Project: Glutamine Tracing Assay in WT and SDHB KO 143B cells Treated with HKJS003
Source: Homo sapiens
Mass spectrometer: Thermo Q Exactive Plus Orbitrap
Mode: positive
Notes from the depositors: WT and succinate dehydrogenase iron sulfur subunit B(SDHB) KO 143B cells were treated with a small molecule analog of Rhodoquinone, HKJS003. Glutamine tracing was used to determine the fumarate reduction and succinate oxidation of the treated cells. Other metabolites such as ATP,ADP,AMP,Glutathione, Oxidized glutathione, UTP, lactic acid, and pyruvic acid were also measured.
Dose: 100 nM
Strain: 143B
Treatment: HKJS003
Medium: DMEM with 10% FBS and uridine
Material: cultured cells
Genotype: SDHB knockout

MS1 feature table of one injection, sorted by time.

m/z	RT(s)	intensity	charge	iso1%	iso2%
136.076	152	6.4e4	-	-	-
527.271	152	5.0e4	-	-	-
133.086	152	3.9e4	-	-	-
186.113	153	8.9e4	-	-	-
515.169	153	8.6e4	-	-	-
158.118	153	6.6e4	-	-	-
195.123	155	5.3e5	1	10	-
725.558	155	5.8e4	-	-	-
188.128	155	5.6e4	-	-	-
123.041	156	2.0e5	-	-	-
118.082	156	5.3e4	-	-	-
186.004	156	3.7e4	-	-	-
146.154	156	3.2e4	-	-	-
223.123	157	1.5e5	-	-	-
794.568	157	3.3e4	-	-	-
192.138	159	1.1e5	-	-	-
183.092	159	7.7e4	-	-	-
584.293	159	4.2e4	-	-	-
533.443	159	3.5e4	-	-	-
114.092	160	5.0e5	-	-	-
91.055	160	1.5e5	-	-	-
186.058	160	6.0e4	-	-	-
174.113	160	3.9e4	-	-	-
267.145	162	4.0e5	1	15	-
118.091	162	4.2e4	-	-	-
195.138	162	3.2e4	-	-	-
144.048	162	3.0e4	-	-	-
202.180	163	2.0e5	-	-	-
194.081	163	1.6e5	-	-	-
247.079	163	1.2e5	-	-	-
235.098	163	6.7e4	-	-	-
130.065	163	5.0e4	-	-	-
161.073	163	4.4e4	-	-	-
151.087	163	3.9e4	-	-	-
158.986	163	3.7e4	-	-	-
83.061	165	6.1e5	-	-	-
90.092	165	4.4e5	-	-	-
558.277	165	6.3e4	-	-	-
132.081	165	5.4e4	-	-	-
178.114	165	5.1e4	-	-	-
139.018	165	4.0e4	-	-	-
360.362	165	3.8e4	-	-	-
115.095	165	3.6e4	-	-	-
126.055	165	3.4e4	-	-	-
556.442	165	3.2e4	-	-	-
298.347	166	4.2e4	-	-	-
160.069	168	8.2e4	-	-	-
162.058	169	3.6e5	-	-	-
138.066	169	6.6e4	-	-	-
140.107	169	4.3e4	-	-	-
515.413	169	4.2e4	-	-	-
100.051	169	3.7e4	-	-	-
169.076	172	4.6e5	1	9	-
313.366	172	9.4e4	-	-	-
906.259	172	5.8e4	-	-	-
680.481	172	4.1e4	-	-	-
101.116	172	3.0e4	-	-	-
173.071	172	2.6e4	-	-	-
272.295	174	7.6e4	-	-	-
147.055	174	4.6e4	-	-	-
104.037	174	3.6e4	-	-	-
270.316	174	3.0e4	-	-	-
151.097	175	3.1e5	-	-	-
291.102	175	5.4e4	-	-	-
130.164	175	5.3e4	-	-	-
118.091	175	4.6e4	-	-	-
130.155	175	4.5e4	-	-	-
402.358	175	2.9e4	-	-	-
128.082	175	2.9e4	-	-	-
158.165	175	2.9e4	-	-	-
312.362	176	4.1e5	-	-	-
332.331	176	2.9e5	1	25	-
130.086	176	1.8e5	-	-	-
89.060	176	4.7e4	-	-	-
321.087	176	3.6e4	-	-	-
210.113	176	3.2e4	-	-	-
297.243	176	3.0e4	-	-	-
84.064	176	2.7e4	-	-	-
100.076	178	2.2e5	-	-	-
168.123	178	5.2e4	-	-	-
163.133	178	2.8e4	-	-	-
206.139	179	2.5e5	-	-	-
284.331	179	2.3e5	-	-	-
105.045	179	1.0e5	-	-	-
263.082	179	7.4e4	-	-	-
171.186	179	6.7e4	-	-	-
283.175	179	4.6e4	-	-	-
340.394	179	4.0e4	-	-	-
139.053	179	3.9e4	-	-	-
175.087	179	3.4e4	-	-	-
730.575	179	3.3e4	-	-	-
105.063	179	3.0e4	-	-	-
283.122	181	7.9e4	-	-	-
214.099	181	3.3e4	-	-	-
185.129	181	2.5e4	-	-	-
161.071	182	2.2e5	-	-	-
131.156	182	3.5e4	-	-	-
520.334	182	3.1e4	-	-	-
538.390	182	3.0e4	-	-	-
301.088	184	3.4e5	-	-	-
178.115	184	5.8e4	-	-	-
137.059	184	5.4e4	-	-	-
377.229	184	3.4e4	-	-	-
94.046	184	3.3e4	-	-	-
136.062	185	6.0e5	1	7	-
304.300	185	5.7e5	1	25	-
299.094	185	4.1e5	-	-	-
218.081	185	2.3e5	-	-	-
244.264	185	1.9e5	-	-	-
302.084	185	1.2e5	-	-	-
509.185	185	4.3e4	-	-	-
144.102	185	3.2e4	-	-	-
183.149	185	3.0e4	-	-	-
835.239	185	2.7e4	-	-	-
192.069	187	8.5e4	-	-	-
263.133	187	6.3e4	-	-	-
285.335	187	5.3e4	-	-	-
194.076	187	3.5e4	-	-	-
130.164	188	5.0e4	-	-	-
118.091	188	4.4e4	-	-	-
556.442	188	4.0e4	-	-	-
101.116	188	3.3e4	-	-	-
439.383	188	3.3e4	-	-	-
476.307	188	2.8e4	-	-	-
416.374	190	6.2e4	-	-	-
260.186	190	5.8e4	-	-	-
432.281	190	5.0e4	-	-	-
908.259	190	4.7e4	-	-	-
137.071	190	4.1e4	-	-	-
136.076	190	3.9e4	-	-	-
138.055	190	3.9e4	-	-	-
761.220	190	3.3e4	-	-	-
208.133	190	3.2e4	-	-	-
351.330	190	2.6e4	-	-	-
91.055	191	2.2e5	-	-	-
333.300	191	9.5e4	-	-	-
119.049	191	6.7e4	-	-	-
178.036	191	3.2e4	-	-	-
122.085	191	3.0e4	-	-	-
106.087	191	2.7e4	-	-	-
708.512	193	4.6e4	-	-	-
907.260	193	4.5e4	-	-	-
369.428	193	4.3e4	-	-	-
265.129	193	4.1e4	-	-	-
219.085	193	3.8e4	-	-	-
527.435	193	3.4e4	-	-	-
358.234	193	3.2e4	-	-	-
154.098	193	2.8e4	-	-	-
245.267	193	2.8e4	-	-	-
824.650	193	2.7e4	-	-	-
146.060	194	5.3e5	1	12	-
144.066	194	9.9e4	-	-	-
428.276	194	9.1e4	-	-	-
123.050	195	1.0e5	-	-	-
89.071	195	5.2e4	-	-	-
284.295	195	4.6e4	-	-	-
80.021	195	4.1e4	-	-	-
494.566	195	3.6e4	-	-	-
123.081	195	3.5e4	-	-	-
74.061	197	3.9e5	-	-	-
91.055	197	2.4e5	-	-	-
120.048	197	1.5e5	-	-	-
337.144	197	6.5e4	-	-	-
150.058	197	6.1e4	-	-	-
119.084	197	4.8e4	-	-	-
236.060	197	3.9e4	-	-	-
154.123	197	3.5e4	-	-	-
87.100	197	3.2e4	-	-	-
94.046	197	3.1e4	-	-	-
678.478	197	2.8e4	-	-	-
355.063	198	3.1e5	1	20	-
124.053	198	1.7e5	-	-	-
235.119	198	1.0e5	-	-	-
284.197	198	1.0e5	-	-	-
164.082	198	9.8e4	-	-	-
119.061	198	7.7e4	-	-	-
181.122	198	3.1e4	-	-	-
130.123	198	2.9e4	-	-	-
532.411	198	2.6e4	-	-	-
168.978	200	9.6e4	-	-	-
399.027	200	5.3e4	-	-	-
174.112	200	4.5e4	-	-	-
590.426	200	3.2e4	-	-	-
363.310	200	3.0e4	-	-	-
520.333	200	2.9e4	-	-	-
150.092	200	2.9e4	-	-	-
237.135	201	1.3e5	-	-	-
167.099	201	9.6e4	-	-	-
240.142	201	5.1e4	-	-	-
425.138	201	5.0e4	-	-	-
206.118	201	2.8e4	-	-	-
168.090	203	2.9e5	-	-	-
97.040	203	1.0e5	-	-	-
105.045	203	8.5e4	-	-	-
180.130	203	7.7e4	-	-	-
277.118	203	4.7e4	-	-	-
114.038	203	3.8e4	-	-	-
208.133	203	3.1e4	-	-	-
133.064	203	2.7e4	-	-	-
282.279	203	2.5e4	-	-	-
91.055	204	2.7e5	1	11	-
178.115	204	1.0e5	-	-	-
196.133	204	8.0e4	-	-	-
203.139	204	4.3e4	-	-	-
258.279	204	4.0e4	-	-	-
84.045	204	3.2e4	-	-	-
148.043	206	5.6e5	-	-	-
81.045	206	3.7e5	-	-	-
139.098	206	1.9e5	-	-	-
199.054	206	5.1e4	-	-	-
178.133	206	4.0e4	-	-	-
297.243	206	3.5e4	-	-	-
508.343	206	3.2e4	-	-	-
82.066	206	2.7e4	-	-	-
236.165	206	2.6e4	-	-	-
100.051	207	4.2e4	-	-	-
167.081	207	3.4e4	-	-	-
120.066	207	3.3e4	-	-	-
152.017	207	2.8e4	-	-	-
170.092	209	1.5e5	-	-	-
179.120	209	6.2e4	-	-	-
123.047	209	5.1e4	-	-	-
89.073	209	3.6e4	-	-	-
114.055	209	3.2e4	-	-	-
176.038	210	2.2e5	-	-	-
131.086	210	7.0e4	-	-	-
188.092	210	6.0e4	-	-	-
494.082	210	5.4e4	-	-	-
170.118	210	4.4e4	-	-	-
150.039	210	3.6e4	-	-	-
137.071	210	3.5e4	-	-	-
141.066	210	3.1e4	-	-	-
281.295	210	2.8e4	-	-	-
142.098	210	2.6e4	-	-	-
246.170	211	4.2e5	-	-	-
160.043	211	1.3e5	-	-	-
532.440	211	8.8e4	-	-	-
148.097	211	7.7e4	-	-	-
500.090	211	5.0e4	-	-	-
250.093	211	4.7e4	-	-	-
118.090	211	3.9e4	-	-	-
160.097	211	3.4e4	-	-	-
340.394	211	2.8e4	-	-	-
188.111	211	2.7e4	-	-	-
91.055	213	2.6e5	-	-	-
297.090	213	6.3e4	-	-	-
193.109	213	5.4e4	-	-	-
115.123	213	5.0e4	-	-	-
228.269	213	3.7e4	-	-	-
168.102	213	3.2e4	-	-	-
105.037	213	2.8e4	-	-	-
234.185	213	2.6e4	-	-	-
538.390	213	2.6e4	-	-	-
478.108	214	2.6e5	1	28	-
178.116	214	8.0e4	-	-	-
130.164	214	4.3e4	-	-	-
89.060	214	2.9e4	-	-	-
247.173	216	5.3e4	-	-	-
152.107	216	3.5e4	-	-	-
74.099	217	3.9e4	-	-	-
134.081	217	2.8e4	-	-	-
245.267	219	2.7e4	-	-	-
615.488	219	2.7e4	-	-	-
154.087	220	1.0e5	-	-	-
118.082	220	4.4e4	-	-	-
153.077	220	4.3e4	-	-	-
222.112	220	3.7e4	-	-	-
93.045	220	3.4e4	-	-	-
177.114	220	3.2e4	-	-	-
133.099	220	3.2e4	-	-	-
139.050	222	4.1e5	1	10	-
244.154	222	5.2e4	-	-	-
101.116	222	3.0e4	-	-	-
134.060	223	3.9e5	-	-	-
252.109	223	9.7e4	-	-	-
105.045	223	8.1e4	-	-	-
121.040	225	5.1e5	1	10	-
120.056	225	8.7e4	-	-	-
232.170	225	4.3e4	-	-	-
163.133	226	4.1e4	-	-	-
233.151	226	3.6e4	-	-	-
195.138	226	3.0e4	-	-	-
126.128	226	3.0e4	-	-	-
473.305	226	2.8e4	-	-	-
96.064	226	2.5e4	-	-	-
128.954	228	3.1e5	-	-	-
72.081	228	2.7e5	-	-	-
122.097	228	6.0e4	-	-	-
536.374	228	5.5e4	-	-	-
170.103	228	5.4e4	-	-	-
120.102	228	4.8e4	-	-	-
246.152	228	4.1e4	-	-	-
319.284	228	3.7e4	-	-	-
634.453	228	3.3e4	-	-	-
114.055	228	2.6e4	-	-	-
230.248	229	1.9e5	1	16	-
170.091	229	1.7e5	-	-	-
170.059	229	6.8e4	-	-	-
146.154	229	4.5e4	-	-	-
523.601	229	4.2e4	-	-	-
314.269	229	3.7e4	-	-	-
104.037	229	3.5e4	-	-	-
212.033	229	3.4e4	-	-	-
228.196	229	3.3e4	-	-	-
236.073	229	3.1e4	-	-	-
124.076	230	3.4e5	1	10	-
171.078	230	2.4e5	-	-	-
195.081	230	9.2e4	-	-	-
191.129	230	4.5e4	-	-	-
120.091	230	4.1e4	-	-	-
576.466	230	4.1e4	-	-	-
192.122	230	3.2e4	-	-	-
774.601	230	3.2e4	-	-	-
532.411	230	3.1e4	-	-	-
150.058	230	2.9e4	-	-	-
168.139	230	2.7e4	-	-	-
196.078	232	3.5e5	1	9	-
104.107	232	3.4e5	-	-	-
274.055	232	1.6e5	-	-	-
347.141	232	1.1e5	-	-	-
144.928	232	1.0e5	-	-	-
265.108	232	6.6e4	-	-	-
138.091	232	5.7e4	-	-	-
141.139	232	4.4e4	-	-	-
546.400	232	4.2e4	-	-	-
154.061	232	4.1e4	-	-	-
122.085	232	3.9e4	-	-	-
178.036	232	3.5e4	-	-	-
183.149	232	3.4e4	-	-	-
139.087	233	7.7e4	-	-	-
193.097	233	5.9e4	-	-	-
106.066	233	5.4e4	-	-	-
129.067	233	4.8e4	-	-	-
165.102	233	3.5e4	-	-	-
153.068	233	2.6e4	-	-	-
118.065	235	9.2e4	-	-	-
551.632	235	8.1e4	-	-	-
107.967	235	7.4e4	-	-	-
98.061	235	5.7e4	-	-	-
326.208	235	4.2e4	-	-	-
177.139	235	3.7e4	-	-	-
142.098	235	3.0e4	-	-	-
229.155	236	1.0e5	-	-	-
143.082	236	4.9e4	-	-	-
289.274	236	4.8e4	-	-	-
210.197	236	4.5e4	-	-	-
198.113	236	4.3e4	-	-	-
221.074	236	3.6e4	-	-	-
115.070	236	3.3e4	-	-	-
148.994	236	3.0e4	-	-	-
200.165	236	2.6e4	-	-	-
226.180	236	2.6e4	-	-	-
100.113	238	3.6e5	-	-	-
151.062	238	1.4e5	-	-	-
130.164	238	4.6e4	-	-	-
206.118	238	4.5e4	-	-	-
240.102	238	3.6e4	-	-	-
126.055	238	3.5e4	-	-	-
395.356	238	3.5e4	-	-	-
305.086	238	3.3e4	-	-	-
83.086	238	3.2e4	-	-	-
124.043	238	3.1e4	-	-	-
363.310	238	3.0e4	-	-	-
169.097	238	2.9e4	-	-	-
147.078	239	6.9e4	-	-	-
560.471	239	6.9e4	-	-	-
122.060	239	5.2e4	-	-	-
152.017	239	4.5e4	-	-	-
312.130	239	3.5e4	-	-	-
188.111	239	3.4e4	-	-	-
126.128	239	3.3e4	-	-	-
210.113	239	2.9e4	-	-	-
133.105	239	2.6e4	-	-	-
162.055	241	1.3e5	-	-	-
283.104	241	5.0e4	-	-	-
164.107	241	3.9e4	-	-	-
319.055	241	3.4e4	-	-	-
188.129	241	3.0e4	-	-	-
301.156	242	3.7e4	-	-	-
214.099	242	3.5e4	-	-	-
393.297	242	3.4e4	-	-	-
251.201	242	3.2e4	-	-	-
412.189	242	3.0e4	-	-	-
371.163	243	5.6e4	-	-	-
264.125	243	4.7e4	-	-	-
106.087	243	3.9e4	-	-	-
600.468	243	3.9e4	-	-	-
97.040	243	3.4e4	-	-	-
169.061	243	3.4e4	-	-	-
181.122	243	2.7e4	-	-	-
692.559	243	2.6e4	-	-	-
156.999	245	1.2e5	-	-	-
144.102	245	4.1e4	-	-	-
124.059	245	2.9e4	-	-	-
706.538	245	2.7e4	-	-	-
476.324	245	2.7e4	-	-	-
113.035	246	9.3e4	-	-	-
172.043	246	7.9e4	-	-	-
357.147	246	6.9e4	-	-	-
405.200	246	4.8e4	-	-	-
